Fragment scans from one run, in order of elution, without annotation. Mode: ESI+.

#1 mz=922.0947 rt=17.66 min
high (15-50%): 187.007,245.973,247.914,317.923,319.064,336.859,425.960,448.977,450.086,451.066,460.888,562.919,566.041
top (above 50% of base peak): 209.009,373.047,447.959,759.404

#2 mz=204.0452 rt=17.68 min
mid (4-15%): 95.008,123.005,132.985,136.976,143.015,159.024,169.939,186.964,187.944
top (above 50% of base peak): 98.997,141.015

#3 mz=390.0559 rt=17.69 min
low (below 4%): 141.069,147.131,153.060,184.086,216.874,219.104,231.982,269.190,272.918,276.893,280.930,376.909
mid (4-15%): 169.014,188.023,190.109
high (15-50%): 98.998
top (above 50% of base peak): 141.015,187.027

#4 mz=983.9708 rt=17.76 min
low (below 4%): 356.963,613.986,662.911
mid (4-15%): 187.029,209.014,267.917,285.938,337.931,355.940,423.964,424.975,426.976,427.969,428.974,511.002,689.862
high (15-50%): 611.989
top (above 50% of base peak): 425.965

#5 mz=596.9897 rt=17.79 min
mid (4-15%): 224.981,242.990,261.002,279.017,312.983,315.018,323.975,346.850,358.995,364.973,383.000,391.100,412.994,434.893
high (15-50%): 322.974,340.986,392.985
top (above 50% of base peak): 411.002

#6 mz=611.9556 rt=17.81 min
low (below 4%): 187.019,276.946
mid (4-15%): 152.076,250.916,265.923,269.930,283.934,287.937,292.923,337.941,356.968,425.960,426.970
high (15-50%): 249.911,268.926,338.945
top (above 50% of base peak): 267.924,285.936

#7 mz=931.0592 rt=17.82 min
low (below 4%): 374.058,404.872,542.918,665.925
mid (4-15%): 188.032,250.909,257.113,328.988,396.027,417.020,447.948,491.903,649.929
top (above 50% of base peak): 187.027,373.049

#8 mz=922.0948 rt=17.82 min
high (15-50%): 142.016,204.056,243.004,262.176,485.102,514.821,543.792,678.064,886.930,920.344
top (above 50% of base peak): 187.031,209.017,434.142,597.017

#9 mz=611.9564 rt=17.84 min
low (below 4%): 247.912,285.890,287.939,337.934,428.097,434.881,480.886
mid (4-15%): 250.920,268.926,283.940,286.941,310.947,338.944,356.963,425.963
high (15-50%): 249.910
top (above 50% of base peak): 267.921,285.933

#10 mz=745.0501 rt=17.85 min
low (below 4%): 188.028
mid (4-15%): 98.998,373.048
high (15-50%): 141.015
top (above 50% of base peak): 187.026

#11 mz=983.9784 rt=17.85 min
mid (4-15%): 209.012,337.923,355.948,397.015,423.967,427.967,428.097,428.978,609.960,612.998,648.452,695.678
high (15-50%): 187.030,267.924,285.937,426.971,611.989
top (above 50% of base peak): 425.967

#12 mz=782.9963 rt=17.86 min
mid (4-15%): 163.145,225.002,293.023,324.860,340.982,410.882,413.000,478.872,502.884,538.920,597.015
high (15-50%): 392.990,412.004
top (above 50% of base peak): 410.999

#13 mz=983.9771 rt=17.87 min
low (below 4%): 356.961
mid (4-15%): 187.029,209.010,265.920,267.923,285.933,337.931,338.939,355.946,395.034,408.960,423.967,425.897,427.071,612.984
high (15-50%): 426.973,611.984
top (above 50% of base peak): 425.968

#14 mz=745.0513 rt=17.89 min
low (below 4%): 169.017,188.026,230.993
mid (4-15%): 98.997,141.013,373.043
top (above 50% of base peak): 187.027

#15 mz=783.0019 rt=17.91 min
mid (4-15%): 152.078,187.024,209.017,224.970,230.999,242.996,338.952,340.979,392.980,397.004,411.165,413.003,414.011,428.993,597.023,623.168,663.919
top (above 50% of base peak): 411.001

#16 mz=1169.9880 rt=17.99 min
low (below 4%): 254.117,355.949,425.707,427.975,428.100,576.092
mid (4-15%): 187.029,285.940,373.046,395.033,397.029,423.959,426.976,613.001,613.995,798.006
top (above 50% of base peak): 425.968,611.988

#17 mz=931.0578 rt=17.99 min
low (below 4%): 99.001,169.023,205.056,228.062,374.055,421.869
mid (4-15%): 132.115,141.017,186.991,188.027,209.016,260.093,355.030,375.056,394.916,649.914
top (above 50% of base peak): 187.026,373.043

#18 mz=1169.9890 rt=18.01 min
mid (4-15%): 187.022,283.942,285.940,337.943,355.962,373.044,395.033,426.966,613.985,614.024,635.926,664.885,835.979
high (15-50%): 209.011,612.992,797.997
top (above 50% of base peak): 425.964,611.988

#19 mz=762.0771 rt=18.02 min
low (below 4%): 159.022,169.022,191.919,204.000,204.061,425.986,459.061,483.927
mid (4-15%): 141.015,188.031,205.033,322.124,478.916,480.902,481.898
high (15-50%): 209.015,373.053
top (above 50% of base peak): 187.027

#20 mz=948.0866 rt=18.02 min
mid (4-15%): 141.018,188.034,205.058,227.230,402.833,425.975,444.100,452.894,498.889,559.074,664.908,807.001
high (15-50%): 204.057,395.033,480.908
top (above 50% of base peak): 187.025,209.013,373.048

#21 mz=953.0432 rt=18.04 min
low (below 4%): 189.034,314.152,327.982,374.039,396.029,583.995,602.337,671.935
mid (4-15%): 204.055,206.062,211.014,373.056,381.024,396.997,484.903
high (15-50%): 187.029,395.033
top (above 50% of base peak): 209.013

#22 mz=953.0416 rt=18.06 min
low (below 4%): 169.015,211.017,212.170,285.937,373.035,380.033,397.002,397.993,469.899,480.989,792.038
mid (4-15%): 187.027,396.031,480.905,583.030,584.038
high (15-50%): 395.033
top (above 50% of base peak): 209.013

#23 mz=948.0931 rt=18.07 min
low (below 4%): 373.158,579.917
mid (4-15%): 141.015,188.035,189.029,232.092,374.055,395.027,425.975,480.903,497.388,524.122,663.910,664.914,665.895
high (15-50%): 209.011
top (above 50% of base peak): 187.026,373.048

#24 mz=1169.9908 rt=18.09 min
mid (4-15%): 187.034,209.018,285.932,373.042,395.033,423.961,425.919,426.963,428.999,610.003,612.993,613.993,614.992,630.009,799.027
high (15-50%): 798.003
top (above 50% of base peak): 425.966,611.987

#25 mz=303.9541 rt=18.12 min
mid (4-15%): 99.001,152.927,154.943,168.946,169.935,185.928,187.944,198.938,215.946,229.976,231.966,233.953
high (15-50%): 170.938,197.925,205.955,206.971,216.954
top (above 50% of base peak): 188.952

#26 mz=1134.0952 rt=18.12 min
low (below 4%): 141.014,171.101,260.100,356.056,559.180,579.011,696.500,795.997
mid (4-15%): 204.057,374.039,633.975,664.911,850.937
high (15-50%): 187.029,209.019,395.034,559.069
top (above 50% of base peak): 373.049

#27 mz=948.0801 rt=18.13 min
low (below 4%): 159.027,314.161,355.029,374.051,526.296,644.003,664.920,717.866,797.321
mid (4-15%): 141.016,375.039,390.072
high (15-50%): 204.054,209.013,395.029,480.908
top (above 50% of base peak): 187.027,373.048

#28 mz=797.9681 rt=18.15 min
low (below 4%): 195.942,268.935,283.944,374.058,380.975,426.022,427.054,664.921
mid (4-15%): 286.933,337.931,338.942,356.959,423.971
high (15-50%): 249.912,267.923,426.975
top (above 50% of base peak): 285.935,425.968

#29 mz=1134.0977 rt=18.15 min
low (below 4%): 98.979,99.004,204.056,318.155,375.067,396.040,480.894,745.075
mid (4-15%): 374.047,390.077,559.074,581.044,611.980,664.896
high (15-50%): 187.027,209.012,395.031
top (above 50% of base peak): 373.049

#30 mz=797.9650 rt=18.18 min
low (below 4%): 283.936,423.984,480.903
mid (4-15%): 187.028,287.942,337.941,338.942,355.949,356.957,423.959,426.980,427.974,428.094,611.997
high (15-50%): 249.910,267.922
top (above 50% of base peak): 285.936,425.969

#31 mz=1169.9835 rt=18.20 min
low (below 4%): 263.090,373.047,395.035,593.976,614.996,796.021
mid (4-15%): 285.935,423.978,426.972,609.991,612.996,613.998,798.007
top (above 50% of base peak): 425.967,611.990

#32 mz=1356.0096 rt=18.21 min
mid (4-15%): 187.024,500.125,559.063,581.055,591.089,610.001,613.995,614.977,798.208,799.081,984.044
high (15-50%): 373.049,425.971,612.998,799.006,800.023
top (above 50% of base peak): 611.987,798.014

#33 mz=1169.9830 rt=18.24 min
low (below 4%): 395.034
mid (4-15%): 187.027,285.935,373.049,423.971,426.972,427.973,428.097,609.980,612.990,613.994,798.003,799.000
top (above 50% of base peak): 425.968,611.989

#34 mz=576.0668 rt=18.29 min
low (below 4%): 204.056,266.154,267.133,276.713,431.298,483.063,494.562,515.788
mid (4-15%): 99.000,110.085,129.120,130.067,136.078,139.108,188.033,513.319
high (15-50%): 141.015
top (above 50% of base peak): 187.027

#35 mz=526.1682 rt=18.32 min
mid (4-15%): 97.043,112.127,120.060,120.097,136.079,136.094,185.122,187.134,194.095,213.052,260.121,267.923,278.155,285.934,296.145,314.155
high (15-50%): 153.080
top (above 50% of base peak): 152.078

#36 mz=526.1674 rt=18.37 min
mid (4-15%): 120.060,135.049,152.174,153.093,155.103,177.112,194.092,209.013,229.150,259.131,260.117,278.119,278.977,285.943,312.947
high (15-50%): 120.100,213.047
top (above 50% of base peak): 152.078

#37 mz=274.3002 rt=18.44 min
mid (4-15%): 112.093,121.081,146.122,163.104,172.035,188.106,204.952,211.954,212.262,230.941,234.145,244.086,257.309,258.172
high (15-50%): 102.104,106.102,230.285
top (above 50% of base peak): 256.306

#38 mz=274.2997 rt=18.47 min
mid (4-15%): 136.949,147.059,163.094,212.090,244.157,250.997,255.306
high (15-50%): 105.088,106.102,109.082,130.096,183.054,195.163,228.136,230.173,230.284,259.161
top (above 50% of base peak): 256.298

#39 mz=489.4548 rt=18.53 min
mid (4-15%): 95.098,97.078,112.096,113.054,115.092,227.123,254.117,361.310,366.782,369.345,392.874,400.784,426.391,427.409,444.489,446.420
high (15-50%): 445.421
top (above 50% of base peak): 444.419

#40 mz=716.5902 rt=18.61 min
mid (4-15%): 136.082,137.151,149.149,151.171,187.125,207.032,223.099,262.121,312.297,313.315,397.226,411.249,579.621
high (15-50%): 152.077,576.591,578.598
top (above 50% of base peak): 575.588,577.606

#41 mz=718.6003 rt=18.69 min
mid (4-15%): 95.101,109.113,136.084,237.261,239.277,266.308,308.342,339.338,355.172,579.613,622.121
high (15-50%): 209.010,230.997,265.292,576.587,578.616
top (above 50% of base peak): 575.590,577.604

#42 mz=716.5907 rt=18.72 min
mid (4-15%): 121.119,123.132,136.139,237.255,239.271,265.293,311.303,334.096,339.322,341.155,478.178,530.343,577.669,615.357
high (15-50%): 576.597,578.607
top (above 50% of base peak): 575.592,577.602

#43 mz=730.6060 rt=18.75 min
mid (4-15%): 135.146,159.099,167.105,183.077,204.073,232.973,298.213,305.182,314.132,350.969,361.105,397.123,591.601,622.155,637.843
high (15-50%): 230.994,590.611
top (above 50% of base peak): 589.609

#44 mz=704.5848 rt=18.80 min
mid (4-15%): 95.101,109.115,125.077,127.098,204.095,209.154,223.129,230.999,239.269,240.272,255.194,270.285,294.320,379.239,448.311,565.587
high (15-50%): 564.596
top (above 50% of base peak): 563.586

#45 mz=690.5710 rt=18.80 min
mid (4-15%): 98.079,111.133,137.062,171.145,193.160,199.119,239.268,282.323,289.106,374.271,417.007,553.583,594.922
high (15-50%): 296.140,550.582,551.586,552.587
top (above 50% of base peak): 549.571

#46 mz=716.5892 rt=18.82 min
mid (4-15%): 95.101,109.112,123.134,135.135,137.151,165.192,237.261,265.295,280.304,311.301,313.325,339.337,579.603
high (15-50%): 308.342,576.596,578.609
top (above 50% of base peak): 575.586,577.605

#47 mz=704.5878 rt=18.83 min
mid (4-15%): 137.070,142.961,169.048,183.196,209.014,231.000,239.183,249.114,255.125,294.320,325.324,376.934,405.305,414.256,484.877,565.589
high (15-50%): 564.587
top (above 50% of base peak): 563.588

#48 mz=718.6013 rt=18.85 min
mid (4-15%): 95.100,135.137,137.150,149.157,237.254,238.259,265.293,266.293,280.304,308.337,311.305,313.314,339.340,579.613
high (15-50%): 576.595,578.607
top (above 50% of base peak): 575.589,577.606

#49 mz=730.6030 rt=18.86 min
mid (4-15%): 135.144,141.151,155.038,184.094,219.237,229.162,257.176,265.287,270.160,294.319,339.287,352.141,354.192,441.315
high (15-50%): 231.000,591.624
top (above 50% of base peak): 589.607,590.616

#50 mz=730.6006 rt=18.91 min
low (below 4%): 239.010,294.326,321.340
mid (4-15%): 135.132,151.176,164.032,184.099,230.119,231.002,233.261,251.272,265.294,339.338,340.345,589.893
high (15-50%): 590.611,591.614
top (above 50% of base peak): 589.607

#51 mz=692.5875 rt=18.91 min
mid (4-15%): 99.108,124.108,164.948,198.962,209.007,237.255,239.271,240.273,280.301,282.316,296.143,313.324,553.599
high (15-50%): 95.098,550.571,552.588
top (above 50% of base peak): 549.567,551.590

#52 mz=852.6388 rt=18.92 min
mid (4-15%): 111.094,123.134,189.134,206.137,209.149,220.076,221.258,237.260,293.026,371.230,380.158,439.020,548.552,551.585,829.142,849.572
high (15-50%): 550.582
top (above 50% of base peak): 549.571

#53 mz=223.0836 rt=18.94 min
mid (4-15%): 110.087,110.113,119.066,131.103,135.062,138.147,148.091,155.043,161.102,161.159,162.150,208.071,215.009
high (15-50%): 149.063,207.061,209.041,211.042
top (above 50% of base peak): 191.029

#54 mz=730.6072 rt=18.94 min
mid (4-15%): 95.099,107.102,127.054,135.138,136.082,137.152,164.946,230.996,233.264,265.290,294.323,339.335,340.342,362.142,545.287,591.616
high (15-50%): 590.609
top (above 50% of base peak): 589.610

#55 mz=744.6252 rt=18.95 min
mid (4-15%): 97.116,109.118,135.140,180.101,209.010,235.138,237.174,245.131,302.158,303.157,371.201,488.151,519.232,741.481
high (15-50%): 265.291,604.632,605.635
top (above 50% of base peak): 603.626

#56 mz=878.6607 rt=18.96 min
mid (4-15%): 97.118,111.098,138.073,164.037,176.998,188.121,209.018,220.074,266.306,304.125,383.279,479.199,512.243,551.581
high (15-50%): 549.575,576.593,577.603
top (above 50% of base peak): 575.589

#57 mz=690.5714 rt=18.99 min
mid (4-15%): 95.101,99.099,120.099,123.135,209.116,221.262,237.254,239.270,281.302,282.322,369.456,427.296,454.376,552.587,553.593
high (15-50%): 550.575
top (above 50% of base peak): 549.571,551.586

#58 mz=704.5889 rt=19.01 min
low (below 4%): 95.096,158.113,243.066,251.271,283.218
mid (4-15%): 123.136,135.138,230.996,233.262,239.275,294.316,295.331,313.322,325.321,371.219,565.607
high (15-50%): 564.596
top (above 50% of base peak): 563.588

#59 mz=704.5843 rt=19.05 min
low (below 4%): 95.100,97.115,111.135,135.138,210.256,223.138,251.275,325.320,333.154,349.148,365.351,404.238
mid (4-15%): 239.273,313.320,565.571,565.608
high (15-50%): 564.587
top (above 50% of base peak): 563.587

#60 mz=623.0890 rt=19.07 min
mid (4-15%): 269.977,287.993,289.986,290.975,332.005,333.997,352.012,396.027,416.036,458.053,541.088
high (15-50%): 394.028,414.040,456.059,476.066,478.062,558.102
top (above 50% of base peak): 540.088

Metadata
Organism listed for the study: Colostethus panamansis
Instrument: maXis
Sample: extract: ethyl acetate; medium: R2A broth; setting: dorsal skin
Data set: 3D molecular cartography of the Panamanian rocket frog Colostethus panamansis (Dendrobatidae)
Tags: Colostethus panamansis, 3D molecular cartography, skin-associated bacteria
MassIVE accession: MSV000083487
